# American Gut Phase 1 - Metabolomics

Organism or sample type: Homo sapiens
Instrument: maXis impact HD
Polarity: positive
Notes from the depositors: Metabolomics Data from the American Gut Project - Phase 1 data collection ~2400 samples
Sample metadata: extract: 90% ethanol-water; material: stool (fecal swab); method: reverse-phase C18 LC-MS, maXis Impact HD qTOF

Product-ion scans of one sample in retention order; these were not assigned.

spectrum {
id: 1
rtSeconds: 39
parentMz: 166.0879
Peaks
84.9597;13
92.0534;7
120.0417;5
120.0809;100
121.0840;11
125.9872;4
131.0478;7
144.0013;11
146.9407;5
166.0860;21
}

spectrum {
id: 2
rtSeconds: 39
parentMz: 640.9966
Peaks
241.1103;76
318.7772;66
328.0851;43
359.1610;43
364.0793;43
390.8701;57
519.9865;64
588.9601;66
602.0204;100
631.5059;47
}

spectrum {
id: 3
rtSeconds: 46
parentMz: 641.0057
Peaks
380.8368;12
459.1067;14
476.0097;12
521.1835;12
542.5278;12
551.7974;10
598.4642;13
602.0328;29
607.4852;11
641.0111;100
}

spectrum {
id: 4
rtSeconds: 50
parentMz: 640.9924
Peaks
233.9236;28
289.0374;26
388.0508;30
397.1269;26
410.8673;43
446.8580;35
506.8023;27
600.0183;28
602.0282;100
603.0381;29
}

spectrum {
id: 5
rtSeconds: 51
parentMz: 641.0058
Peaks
218.8065;24
222.9979;21
361.1071;18
433.0152;18
474.8866;22
513.0548;22
522.0169;20
602.0162;26
622.0120;20
641.0081;100
}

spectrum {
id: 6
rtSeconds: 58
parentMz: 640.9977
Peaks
267.0177;21
303.8003;21
399.0225;23
410.4382;23
461.8646;21
529.1296;25
550.9678;32
582.0179;32
602.0132;39
641.0004;100
}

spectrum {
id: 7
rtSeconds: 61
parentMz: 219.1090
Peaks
79.0526;24
117.9319;31
125.9653;30
144.0633;28
158.9616;28
190.9638;22
194.9682;21
207.0611;23
217.1048;100
219.1089;84
}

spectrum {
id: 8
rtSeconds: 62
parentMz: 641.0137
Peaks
252.9314;19
468.8196;23
483.0692;20
497.9863;28
511.7206;28
518.4452;37
583.0058;19
602.0128;32
603.0127;21
641.0084;100
}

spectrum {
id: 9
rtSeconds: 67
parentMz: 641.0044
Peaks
288.9988;26
315.0017;28
320.8443;28
339.0120;28
380.4564;27
433.6758;29
435.9503;31
540.0090;34
602.0161;80
641.0028;100
}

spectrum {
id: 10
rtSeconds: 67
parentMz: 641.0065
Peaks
288.8992;28
376.7773;20
484.3433;23
567.4467;24
582.0177;28
602.0150;34
602.9738;23
617.6254;36
631.4980;23
640.9985;100
}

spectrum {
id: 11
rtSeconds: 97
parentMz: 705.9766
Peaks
86.0977;10
227.9079;10
245.9349;8
306.0107;8
398.0385;9
602.0220;15
644.0118;100
645.0101;14
693.7698;9
705.9861;55
}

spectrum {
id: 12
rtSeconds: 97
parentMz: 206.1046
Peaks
117.0573;5
118.0657;5
142.0652;8
146.0605;50
149.1260;5
159.0939;14
170.0595;5
188.0454;8
188.0727;100
189.0802;13
}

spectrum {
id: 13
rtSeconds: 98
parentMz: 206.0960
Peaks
114.0436;6
133.0810;5
144.0829;14
146.0602;37
147.0643;5
149.1387;6
159.0939;13
160.0847;6
188.0693;100
189.0748;13
}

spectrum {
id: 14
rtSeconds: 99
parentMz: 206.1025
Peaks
118.0671;21
130.0646;5
132.0843;6
143.0710;8
144.0824;8
146.0590;49
159.0881;7
170.0644;4
188.0715;100
189.0690;4
}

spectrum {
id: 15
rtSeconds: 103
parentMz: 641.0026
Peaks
317.0626;19
401.0808;20
406.9963;24
440.1863;23
467.4222;18
479.9864;27
582.8820;23
601.9572;30
602.0175;58
641.0009;100
}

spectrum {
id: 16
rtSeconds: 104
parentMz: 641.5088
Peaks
146.0635;32
151.0236;30
247.9399;43
309.9526;30
325.7629;54
358.8316;39
425.8120;33
518.0109;30
602.0215;99
641.5083;100
}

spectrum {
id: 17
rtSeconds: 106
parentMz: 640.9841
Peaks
225.9939;29
242.9972;28
331.2120;55
381.0665;31
381.9557;40
468.3250;35
521.1044;36
542.4577;30
602.0203;100
603.0250;52
}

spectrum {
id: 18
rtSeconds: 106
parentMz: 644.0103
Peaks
362.1385;3
496.9247;2
522.0157;3
540.0078;3
581.9930;3
602.0153;11
631.1323;3
640.9965;8
641.4986;4
644.0123;100
}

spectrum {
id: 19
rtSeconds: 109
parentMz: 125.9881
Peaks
84.9600;100
102.9512;24
102.9689;8
103.9547;7
113.9585;6
120.9817;18
}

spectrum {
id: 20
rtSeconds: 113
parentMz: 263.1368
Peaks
162.9790;3
261.0601;5
261.1324;100
263.1372;32
}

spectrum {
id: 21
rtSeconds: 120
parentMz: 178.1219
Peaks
118.9478;4
119.0505;18
135.9433;5
152.9518;5
153.9594;6
172.9562;5
178.1241;100
}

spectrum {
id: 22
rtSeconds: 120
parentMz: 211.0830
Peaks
124.0893;7
126.0683;7
128.0312;7
154.0563;6
196.0571;15
197.0479;5
205.1412;10
208.0965;9
211.0845;100
}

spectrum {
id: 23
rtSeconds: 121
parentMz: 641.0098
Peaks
359.0164;17
454.0013;22
501.5624;29
542.8546;16
551.9703;30
559.1447;24
571.0252;19
602.0273;100
638.1730;18
641.0046;87
}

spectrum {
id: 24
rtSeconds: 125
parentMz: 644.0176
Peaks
132.9999;5
167.0251;6
243.9337;9
470.4615;6
500.2474;6
602.0300;23
603.0193;8
641.0048;34
641.5073;20
644.0123;100
}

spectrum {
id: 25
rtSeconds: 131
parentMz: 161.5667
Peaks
91.0216;22
113.0394;29
118.9992;36
126.0457;53
133.0457;30
137.9888;23
139.0224;21
139.0513;100
145.0166;26
148.0572;83
}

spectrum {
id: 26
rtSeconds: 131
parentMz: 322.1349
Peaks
145.0690;3
267.1267;3
274.9020;4
277.0971;4
303.1413;3
320.1418;100
322.1307;12
}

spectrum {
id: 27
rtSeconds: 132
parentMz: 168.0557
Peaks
84.9613;9
109.0671;4
126.0413;4
139.0515;20
143.9984;10
146.0408;5
148.0571;12
160.0490;4
163.0284;11
168.0547;100
}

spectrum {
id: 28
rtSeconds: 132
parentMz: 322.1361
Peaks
261.1358;4
262.1383;6
319.1433;5
320.1409;100
}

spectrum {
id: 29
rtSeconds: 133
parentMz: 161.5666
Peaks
119.0044;6
126.0448;67
135.0471;10
138.9850;7
139.0529;100
145.0170;18
148.0567;45
}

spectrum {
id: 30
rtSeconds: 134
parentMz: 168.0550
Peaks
84.9567;8
117.0403;4
126.0444;8
139.0522;10
141.0314;4
143.9983;6
148.0554;14
150.0563;4
155.0462;6
168.0564;100
}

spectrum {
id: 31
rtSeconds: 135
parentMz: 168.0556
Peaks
79.0528;5
84.9595;13
113.0403;10
120.9809;5
126.9493;7
134.0276;10
144.9922;6
146.0402;8
149.9689;5
168.0549;100
}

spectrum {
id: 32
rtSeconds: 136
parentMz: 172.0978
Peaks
83.0841;7
125.9692;8
126.0924;48
127.0785;8
127.0967;6
143.0042;8
148.0190;10
150.0170;12
161.0393;6
172.0983;100
}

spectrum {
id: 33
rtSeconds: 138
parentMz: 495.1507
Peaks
193.9153;11
219.9728;8
273.0462;8
388.0419;10
391.0673;9
400.1299;13
405.0714;16
480.1392;9
492.1319;9
495.1513;100
}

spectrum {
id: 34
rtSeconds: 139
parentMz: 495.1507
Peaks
105.0694;7
236.9426;7
306.1468;7
334.1685;9
374.0951;7
375.1996;11
448.5342;7
477.2371;11
479.2283;9
495.1467;100
}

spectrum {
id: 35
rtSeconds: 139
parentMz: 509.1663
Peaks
111.0783;9
119.0858;7
143.0375;11
239.0907;17
283.1168;7
290.1487;10
291.0315;8
327.2133;7
368.1147;7
509.1660;100
}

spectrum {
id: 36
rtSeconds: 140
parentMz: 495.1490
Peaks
91.0576;11
127.0842;13
283.1145;15
300.0966;10
375.1990;15
376.2011;10
381.0738;10
381.1251;10
417.0206;12
495.1464;100
}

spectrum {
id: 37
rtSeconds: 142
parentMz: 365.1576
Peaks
182.0801;5
231.0854;2
251.0841;2
305.1555;3
332.1147;2
335.1302;2
336.2032;1
362.9731;2
363.1636;37
365.1571;100
}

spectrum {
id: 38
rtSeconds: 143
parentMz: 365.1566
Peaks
305.1575;7
363.1638;100
365.1574;30
}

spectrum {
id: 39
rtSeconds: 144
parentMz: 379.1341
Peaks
85.1035;4
145.0184;9
233.0675;6
247.0801;6
251.0727;13
277.1008;9
319.1344;18
321.1233;5
377.1417;91
379.1320;100
}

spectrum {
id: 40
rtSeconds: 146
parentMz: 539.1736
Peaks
193.0416;9
245.1053;6
245.1857;7
272.0673;7
348.0840;8
377.1373;7
419.2250;18
467.9136;7
482.7481;7
539.1740;100
}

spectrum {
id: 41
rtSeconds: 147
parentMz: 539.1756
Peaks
316.9974;6
317.0800;7
410.9888;5
419.2202;9
437.2253;6
460.3096;8
478.0507;8
520.2066;6
531.2556;6
539.1742;100
}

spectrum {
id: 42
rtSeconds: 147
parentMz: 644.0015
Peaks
212.1347;29
267.9845;34
370.0045;26
455.9803;41
602.0240;53
615.9873;28
622.8899;28
641.0075;100
642.0029;47
642.4971;29
}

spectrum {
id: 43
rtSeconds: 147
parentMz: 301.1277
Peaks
105.0471;10
172.9483;7
197.0776;7
228.9200;7
255.1376;8
270.0618;7
282.1266;7
283.0919;8
283.1825;8
301.1273;100
}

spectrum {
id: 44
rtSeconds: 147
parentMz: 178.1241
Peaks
132.9622;10
138.9805;11
144.0486;11
152.0646;7
154.0369;11
155.9380;8
161.1369;7
172.9528;7
173.0114;9
178.1229;100
}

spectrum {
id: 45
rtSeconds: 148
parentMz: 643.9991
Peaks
125.9901;41
153.0973;24
349.0249;23
545.0610;25
566.2708;23
602.0229;75
603.0197;21
625.9291;22
640.9968;100
641.5151;30
}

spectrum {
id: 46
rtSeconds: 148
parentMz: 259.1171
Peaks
114.0915;11
218.0390;7
227.0967;14
230.2509;7
231.0823;7
233.0587;7
235.0244;7
237.9474;9
254.0043;5
259.1165;100
}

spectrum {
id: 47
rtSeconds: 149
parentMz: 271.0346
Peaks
84.9570;3
92.0486;21
108.0474;10
116.0263;10
120.0596;5
156.0127;100
157.0130;12
269.1375;3
271.0325;66
}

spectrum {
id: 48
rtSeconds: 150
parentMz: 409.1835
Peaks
79.0545;1
125.1343;2
182.1570;2
215.1482;2
273.1491;2
293.0020;2
317.3897;2
349.1864;3
407.1899;14
409.1831;100
}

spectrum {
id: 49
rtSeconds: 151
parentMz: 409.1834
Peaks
349.1849;8
350.1862;3
407.1896;100
409.1845;64
}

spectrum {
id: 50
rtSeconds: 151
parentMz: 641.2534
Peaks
89.0599;13
133.0872;23
156.0124;9
177.1136;11
271.0327;15
272.0322;3
371.2282;100
372.2346;18
373.2291;4
}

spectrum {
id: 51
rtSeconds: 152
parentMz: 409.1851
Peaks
349.1848;12
407.1891;100
409.1850;14
}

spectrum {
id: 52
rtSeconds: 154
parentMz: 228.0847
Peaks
154.0663;10
163.9420;8
179.0624;6
181.0767;61
181.9546;6
182.0798;10
186.9577;9
199.0881;100
200.0867;11
228.0869;16
}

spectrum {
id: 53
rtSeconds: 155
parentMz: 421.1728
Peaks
105.0714;5
300.0055;6
363.1681;11
398.0815;6
404.1703;6
418.7957;6
419.0289;6
419.1191;7
419.2529;7
421.1681;100
}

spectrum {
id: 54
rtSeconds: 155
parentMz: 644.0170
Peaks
271.9317;13
398.9836;13
453.1378;15
572.1556;17
602.0231;18
641.0006;20
641.0583;16
641.2452;31
641.5056;13
644.0076;100
}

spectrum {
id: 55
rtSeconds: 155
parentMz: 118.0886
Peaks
76.9248;4
78.9844;6
91.0556;10
118.0850;100
}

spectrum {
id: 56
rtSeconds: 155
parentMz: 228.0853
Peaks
87.1046;20
102.9705;21
135.0056;17
150.9719;18
181.0130;14
181.0769;100
199.0877;89
204.9662;23
209.0654;20
228.0816;41
}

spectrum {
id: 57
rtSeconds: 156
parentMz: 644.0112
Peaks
181.0658;10
186.0865;12
387.2487;15
487.0186;11
602.0178;28
641.0013;27
641.2494;36
641.5032;14
642.2614;12
644.0107;100
}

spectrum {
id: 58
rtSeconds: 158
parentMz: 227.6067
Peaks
145.0166;15
148.0562;14
161.0652;32
163.0293;21
174.0725;11
181.0401;18
183.0778;29
189.0471;16
205.0915;100
207.0548;53
}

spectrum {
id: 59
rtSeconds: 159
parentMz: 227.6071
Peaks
145.0203;15
161.0648;94
163.0277;20
174.0749;21
181.0354;23
183.0779;59
189.0440;26
205.0916;100
207.0572;39
225.0668;24
}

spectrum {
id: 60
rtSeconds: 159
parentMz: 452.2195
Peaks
393.2110;62
394.2155;9
452.2198;100
}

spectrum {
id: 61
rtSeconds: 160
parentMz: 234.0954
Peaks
100.1322;9
146.0391;8
155.0485;7
161.0665;27
174.0686;9
183.0794;30
184.0875;8
205.0814;7
213.0782;7
234.0948;100
}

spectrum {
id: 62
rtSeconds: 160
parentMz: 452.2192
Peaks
393.2101;58
394.2127;12
452.2188;100
}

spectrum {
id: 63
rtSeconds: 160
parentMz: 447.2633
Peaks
87.0449;9
89.0582;16
103.0396;31
133.0873;29
177.1136;9
191.0918;6
393.2122;22
429.2324;100
430.2434;14
447.2635;6
}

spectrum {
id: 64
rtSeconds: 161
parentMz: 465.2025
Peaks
228.1373;2
301.1011;3
349.1848;2
391.1882;2
400.1514;3
407.1872;5
432.7734;3
446.7198;3
462.2961;6
465.1956;100
}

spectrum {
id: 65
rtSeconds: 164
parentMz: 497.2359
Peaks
128.0590;1
225.0756;1
257.1045;1
267.1194;1
275.1081;1
315.1719;1
453.1910;1
455.9894;1
495.2463;10
497.2363;100
}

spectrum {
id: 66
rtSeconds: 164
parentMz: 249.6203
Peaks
139.0529;13
161.0657;45
163.0292;26
174.0737;15
183.0798;46
189.0461;29
205.0898;24
207.0538;58
227.1053;100
233.0723;39
}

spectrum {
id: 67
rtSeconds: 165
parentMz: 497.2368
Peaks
437.2384;13
495.2423;100
497.2392;26
}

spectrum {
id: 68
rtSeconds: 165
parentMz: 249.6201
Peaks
139.0523;13
143.0036;10
163.0304;21
174.0725;10
183.0798;23
205.0931;32
207.0549;32
225.0632;14
227.1077;100
233.0687;25
}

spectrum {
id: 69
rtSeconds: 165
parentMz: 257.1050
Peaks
168.0540;54
183.0791;42
191.0675;32
197.2006;26
204.0671;37
205.0909;32
207.0565;41
227.1080;47
235.0913;43
257.1066;100
}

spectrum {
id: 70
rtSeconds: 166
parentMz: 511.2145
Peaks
161.0746;5
189.0438;6
287.1195;5
301.1713;5
324.9443;4
327.0739;5
451.2134;11
489.0632;5
509.2228;85
511.2136;100
}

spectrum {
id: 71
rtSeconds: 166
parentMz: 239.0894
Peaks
126.0963;11
155.9786;7
169.9800;5
174.0679;5
211.9402;7
221.1194;6
229.1045;11
239.0910;100
}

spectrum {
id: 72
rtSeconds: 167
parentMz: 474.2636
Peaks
89.0606;71
103.0396;58
131.0718;15
133.0873;97
147.0651;13
177.1125;54
191.0914;14
221.1401;17
235.1178;13
459.2814;100
}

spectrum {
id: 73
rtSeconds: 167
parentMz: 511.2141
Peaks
393.2132;4
407.6863;4
451.2134;15
452.1943;4
509.2193;100
511.2132;28
}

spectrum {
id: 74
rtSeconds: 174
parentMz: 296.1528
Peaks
115.9621;12
118.0806;8
147.0408;8
163.0264;8
164.0345;8
209.0927;9
250.9115;9
293.1440;10
294.1435;29
296.1536;100
}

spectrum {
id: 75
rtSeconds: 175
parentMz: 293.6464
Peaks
189.0431;25
196.0880;23
205.0931;22
207.0561;47
218.1002;38
227.1048;23
233.0677;25
251.0805;41
271.1320;100
277.0949;22
}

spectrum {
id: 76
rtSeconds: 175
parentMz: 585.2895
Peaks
525.2896;19
526.2939;4
583.2934;100
585.2881;44
}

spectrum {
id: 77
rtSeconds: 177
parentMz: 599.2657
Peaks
160.0678;8
234.1324;10
391.0724;8
403.1457;13
511.4350;8
521.5225;8
560.0117;8
568.1085;10
597.2811;31
599.2593;100
}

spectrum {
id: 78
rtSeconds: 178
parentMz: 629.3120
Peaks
182.0351;2
238.0558;2
315.1613;2
315.6617;3
351.0611;2
543.4849;1
550.3250;2
620.7347;1
627.3222;4
629.3166;100
}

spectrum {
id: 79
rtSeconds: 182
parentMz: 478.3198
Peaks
201.8904;23
271.2055;18
272.2138;17
428.2237;16
451.0184;20
460.3120;100
461.3090;35
461.3304;39
462.3355;19
478.3166;58
}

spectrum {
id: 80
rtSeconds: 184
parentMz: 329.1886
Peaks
89.0597;100
133.0870;48
144.0784;52
166.0911;31
177.1143;26
178.1159;6
188.1033;25
221.1416;13
232.1278;7
283.1765;11
}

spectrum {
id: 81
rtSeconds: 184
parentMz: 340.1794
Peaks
89.0608;4
144.0727;1
166.0934;1
177.1091;1
315.6604;1
319.7120;1
338.1289;1
338.1729;6
338.6693;1
340.1808;100
}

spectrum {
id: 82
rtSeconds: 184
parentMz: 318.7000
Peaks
80.0547;15
89.0596;100
102.0680;12
124.0808;24
133.0867;80
146.0938;13
155.0999;19
164.1057;11
177.1130;38
221.1437;8
}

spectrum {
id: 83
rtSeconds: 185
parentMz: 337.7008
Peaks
89.0592;100
133.0857;86
144.0767;66
166.0920;39
183.0784;38
188.1049;53
210.1173;66
216.0110;37
232.1399;37
315.6644;31
}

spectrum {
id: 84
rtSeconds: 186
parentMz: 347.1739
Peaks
89.0604;9
133.0889;14
177.1100;8
185.1309;7
196.0899;7
226.0927;17
239.1094;6
243.1524;8
312.0465;8
347.1700;100
}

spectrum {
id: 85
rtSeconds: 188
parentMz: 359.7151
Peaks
89.0600;100
133.0846;35
166.0902;67
177.1115;49
179.8499;14
188.1024;73
232.1315;29
240.1106;26
277.0956;32
351.1963;35
}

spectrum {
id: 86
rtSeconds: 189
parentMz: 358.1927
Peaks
89.0598;100
103.0377;52
133.0876;59
166.0929;39
210.1171;42
251.0852;25
307.1798;25
318.2158;27
340.2163;29
351.2112;29
}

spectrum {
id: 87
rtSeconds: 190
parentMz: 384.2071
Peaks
89.0594;12
133.0870;4
144.0781;2
166.0911;5
177.1139;4
188.1054;4
373.7176;4
381.6970;8
382.2018;2
384.2057;100
}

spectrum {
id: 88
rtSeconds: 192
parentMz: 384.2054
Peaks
89.0615;5
133.0878;10
144.0783;4
166.0924;5
188.1009;2
235.8560;2
287.7323;2
381.6990;5
382.2093;4
384.2065;100
}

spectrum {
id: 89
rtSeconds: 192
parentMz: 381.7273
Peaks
89.0612;100
103.0399;30
133.0869;63
166.0906;52
177.1162;20
188.1067;31
210.1203;30
254.1432;19
359.1837;17
373.2161;17
}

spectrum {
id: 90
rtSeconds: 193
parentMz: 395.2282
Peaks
89.0598;100
133.0871;87
144.0773;58
146.0945;19
166.0900;71
177.1140;36
178.1139;15
188.1046;24
221.1406;19
232.1315;14
}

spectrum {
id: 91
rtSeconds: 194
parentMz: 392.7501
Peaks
80.0545;21
89.0601;89
133.0869;100
134.0915;9
155.1022;27
166.0885;12
177.1128;62
199.1306;10
221.1413;18
384.2343;12
}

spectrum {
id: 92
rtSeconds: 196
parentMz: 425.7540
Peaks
89.0602;100
133.0872;56
144.0769;29
166.0913;60
177.1116;46
188.1040;77
210.1189;65
221.1376;22
232.1313;39
417.2394;24
}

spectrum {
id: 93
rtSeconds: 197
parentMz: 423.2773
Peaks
89.0578;93
133.0853;97
144.0792;100
177.1129;57
210.1173;48
251.0839;44
406.2534;65
406.7521;42
417.2430;81
421.2320;60
}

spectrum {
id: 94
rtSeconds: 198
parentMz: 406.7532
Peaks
80.0565;11
89.0608;99
90.0621;12
124.0816;20
133.0874;100
146.0943;14
165.1062;6
177.1143;46
221.1393;7
405.2464;12
}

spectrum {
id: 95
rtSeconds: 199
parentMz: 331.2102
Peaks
159.0638;5
169.0773;7
183.0268;5
227.2039;8
309.0614;6
314.0778;5
315.2314;5
318.7012;6
329.2054;11
331.2081;100
}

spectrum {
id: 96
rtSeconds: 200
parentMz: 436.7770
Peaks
89.0604;81
124.0819;18
133.0858;100
155.1017;12
166.0930;27
177.1121;51
188.1055;23
199.1258;16
221.1407;27
435.2192;12
}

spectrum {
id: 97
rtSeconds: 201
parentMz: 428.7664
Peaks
80.0561;13
89.0589;100
102.0692;8
124.0823;29
133.0847;52
134.1025;8
146.0926;8
155.1018;11
177.1149;90
221.1382;25
}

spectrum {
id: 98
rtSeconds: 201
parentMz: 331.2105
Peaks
81.0351;2
165.0862;2
207.0192;3
221.9217;3
297.1685;3
306.9861;2
313.1627;3
328.0192;3
329.1922;24
331.2099;100
}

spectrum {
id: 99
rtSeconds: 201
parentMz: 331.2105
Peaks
166.8696;4
187.0728;5
188.1130;6
227.1222;3
240.1101;3
285.0987;4
311.8141;4
329.1461;7
329.1982;24
331.2102;100
}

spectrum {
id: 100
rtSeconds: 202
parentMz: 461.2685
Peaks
89.0596;100
133.0857;78
144.0783;32
166.0918;46
177.1130;45
188.1048;40
199.1270;13
210.1185;23
221.1411;28
232.1294;13
}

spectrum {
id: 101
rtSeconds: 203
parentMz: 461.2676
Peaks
89.0593;100
133.0869;81
144.0774;19
155.0993;17
166.0902;43
177.1110;47
188.1025;20
210.1161;32
221.1405;26
243.1550;19
}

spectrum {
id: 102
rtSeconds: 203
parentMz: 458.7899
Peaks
89.0606;90
102.0693;31
124.0864;17
133.0854;100
177.1133;54
199.1274;18
221.1395;46
232.1320;22
243.1532;14
450.2683;14
}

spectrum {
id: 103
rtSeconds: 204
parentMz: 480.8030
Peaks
80.0542;20
89.0606;81
133.0859;100
166.0934;13
177.1150;40
188.1057;15
199.1265;23
210.1205;16
221.1398;47
479.2428;37
}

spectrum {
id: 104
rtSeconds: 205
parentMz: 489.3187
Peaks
89.0590;90
133.0873;100
144.0776;34
166.0901;72
177.1118;66
188.1089;59
276.1573;35
483.2763;87
487.2686;85
487.7640;35
}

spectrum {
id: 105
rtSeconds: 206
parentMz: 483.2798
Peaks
89.0592;89
133.0872;100
144.0778;20
166.0907;36
177.1131;38
188.1064;47
199.1269;17
210.1180;44
221.1394;42
472.7986;14
}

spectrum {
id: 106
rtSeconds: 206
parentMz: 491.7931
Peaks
80.0550;27
89.0600;100
133.0847;99
177.1136;55
188.1044;65
210.1126;44
232.1324;54
243.1438;21
483.2785;50
483.7764;21
}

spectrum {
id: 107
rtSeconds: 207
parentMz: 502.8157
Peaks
89.0600;63
133.0869;71
144.0776;18
177.1169;30
188.1068;17
210.1177;21
221.1369;22
243.1538;18
501.2578;100
502.8133;23
}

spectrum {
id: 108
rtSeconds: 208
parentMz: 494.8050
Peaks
80.0547;10
89.0591;100
102.0669;15
133.0857;90
134.0924;9
155.0995;21
168.1070;14
177.1125;62
199.1260;32
221.1351;27
}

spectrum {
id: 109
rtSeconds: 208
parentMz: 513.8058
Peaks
89.0608;50
133.0884;56
144.0764;22
166.0922;17
177.1164;26
188.1060;19
210.1157;19
505.2981;100
505.7922;20
513.8107;58
}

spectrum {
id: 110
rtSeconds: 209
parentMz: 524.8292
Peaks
89.0600;100
102.0684;37
133.0867;91
166.0908;33
177.1132;46
188.0998;26
199.1288;24
221.1381;25
516.3111;17
523.2708;49
}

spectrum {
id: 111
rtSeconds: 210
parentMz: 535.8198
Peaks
89.0597;66
133.0879;75
166.0925;38
177.1130;42
232.1322;32
254.1458;26
270.0660;25
527.3047;100
527.8129;79
535.8185;83
}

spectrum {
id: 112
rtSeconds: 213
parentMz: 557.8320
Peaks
89.0588;100
133.0879;95
155.0958;32
177.1102;28
188.1045;48
210.1184;35
243.1544;28
254.1411;27
549.8362;48
557.8243;48
}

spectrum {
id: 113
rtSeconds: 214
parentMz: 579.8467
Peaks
89.0601;86
133.0857;78
177.1136;80
188.1039;38
254.1423;40
571.3350;99
571.8318;52
572.3359;45
577.8730;37
579.8443;100
}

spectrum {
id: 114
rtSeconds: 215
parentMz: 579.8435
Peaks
87.0434;20
133.0842;31
166.0905;29
188.1006;31
221.1337;25
232.1345;21
571.3367;62
571.8373;28
572.3453;30
579.8483;100
}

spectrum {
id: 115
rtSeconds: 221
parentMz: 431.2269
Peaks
80.0536;8
89.0607;19
124.0800;9
133.0841;10
146.0947;5
155.1010;8
175.0914;4
177.1099;5
383.0494;4
431.2269;100
}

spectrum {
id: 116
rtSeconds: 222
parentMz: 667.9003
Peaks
117.0890;17
133.0874;54
205.0292;25
221.1396;17
638.3839;24
644.9679;22
659.3906;49
665.4037;23
665.9225;48
667.8961;100
}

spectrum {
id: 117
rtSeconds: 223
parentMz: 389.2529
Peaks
213.1264;3
224.1693;2
227.0817;3
228.9916;2
233.8201;2
257.0826;18
260.1366;2
341.1589;3
346.1541;3
389.2516;100
}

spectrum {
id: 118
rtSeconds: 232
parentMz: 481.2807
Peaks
207.1214;12
225.1262;9
349.1780;10
391.2319;9
427.2423;9
445.2524;13
463.2720;62
464.2693;22
478.2774;14
481.2821;100
}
